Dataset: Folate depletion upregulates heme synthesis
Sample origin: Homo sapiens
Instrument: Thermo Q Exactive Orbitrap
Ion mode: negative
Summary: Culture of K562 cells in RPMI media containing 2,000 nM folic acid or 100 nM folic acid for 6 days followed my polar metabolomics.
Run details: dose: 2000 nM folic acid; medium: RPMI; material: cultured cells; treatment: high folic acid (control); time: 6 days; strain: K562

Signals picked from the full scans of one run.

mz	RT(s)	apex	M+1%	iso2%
89.024	335	1.6e7	-	-
401.047	335	1.3e7	15	4
124.004	335	8.7e6	6	1
141.007	335	1.5e6	7	-
167.994	335	1.3e6	-	-
96.009	340	1.1e6	-	-
423.029	346	1.8e6	16	-
187.042	346	1.3e6	-	-
89.024	348	1.2e7	-	-
327.036	350	1.8e6	16	-
130.087	353	2.7e7	0	-
131.091	353	1.8e6	4	-
243.014	353	1.3e6	10	-
229.083	371	1.3e6	10	-
203.082	372	3.2e6	11	-
148.044	372	1.6e6	5	5
384.057	392	2.8e6	17	-
128.035	394	2.8e7	5	1
269.078	394	1.3e7	12	1
327.036	396	1.5e8	15	3
157.014	396	4.4e7	7	1
186.041	396	2.1e6	-	-
207.051	398	4.0e6	7	-
146.046	398	3.7e6	-	-
163.014	398	3.0e6	16	-
139.999	398	2.9e6	-	-
337.044	398	1.1e6	15	-
127.004	400	3.8e7	6	1
111.009	400	7.0e6	5	-
161.009	400	5.2e6	6	-
243.014	400	1.1e6	12	-
98.001	400	9.9e5	-	-
187.025	402	5.3e8	8	1
154.999	402	9.3e7	7	1
169.014	402	4.5e7	8	1
375.057	402	8.2e6	17	3
89.024	402	6.7e6	-	-
159.030	402	5.5e6	9	-
186.017	402	4.7e6	-	-
355.031	402	3.4e6	11	3
397.039	402	2.8e6	15	1
83.014	402	2.7e6	6	-
141.019	402	2.0e6	-	-
415.052	402	1.8e6	16	5
223.025	402	1.8e6	10	-
143.035	402	1.6e6	-	-
185.009	402	1.6e6	-	-
354.047	402	1.5e6	16	1
148.985	402	1.2e6	-	-
125.996	402	1.1e6	-	-
233.030	402	9.7e5	13	-
192.051	402	9.2e5	-	-
185.022	405	2.3e6	-	-
200.020	409	3.2e6	-	-
290.034	412	1.1e6	22	6
159.011	413	1.3e7	5	-
158.014	413	3.4e6	6	18
99.009	413	1.1e6	6	13
243.051	415	8.6e6	11	1
116.072	415	4.2e6	-	-
112.052	418	1.9e6	5	-
287.041	418	1.1e6	13	-
357.046	422	1.1e6	14	3
228.999	422	1.0e6	-	-
191.020	424	3.0e6	7	-
129.019	426	2.3e6	6	-
233.030	429	1.3e6	10	-
160.025	433	1.0e6	7	-
277.056	435	2.1e6	10	2
259.093	435	1.9e6	11	-
114.056	437	2.3e7	6	-
285.073	438	2.6e6	13	2
105.019	439	1.0e7	-	-
290.052	439	1.4e6	13	3
237.061	441	2.8e6	9	2
94.981	442	3.0e6	-	-
245.078	442	1.6e6	9	3
105.015	446	1.1e6	-	-
106.022	448	1.0e7	-	-
180.067	448	1.0e7	10	-
221.036	448	1.3e6	13	-
105.023	450	1.9e6	-	-
105.019	452	3.0e8	-	-
219.032	452	8.3e7	7	-
218.035	452	2.1e7	1	27
107.023	452	3.0e6	4	-
253.002	453	6.1e6	5	4
341.018	453	1.9e6	10	3
240.015	454	2.5e6	10	-
105.023	454	1.6e6	-	-
130.014	457	2.2e6	-	-
269.030	457	1.1e6	13	-
142.014	461	2.0e6	-	-
157.014	461	1.1e6	-	-
94.981	465	2.9e6	-	-
197.009	465	1.7e6	9	-
233.030	465	1.4e6	11	3
142.014	467	2.4e6	7	-
170.993	467	1.6e6	6	-
87.020	470	5.2e6	2	-
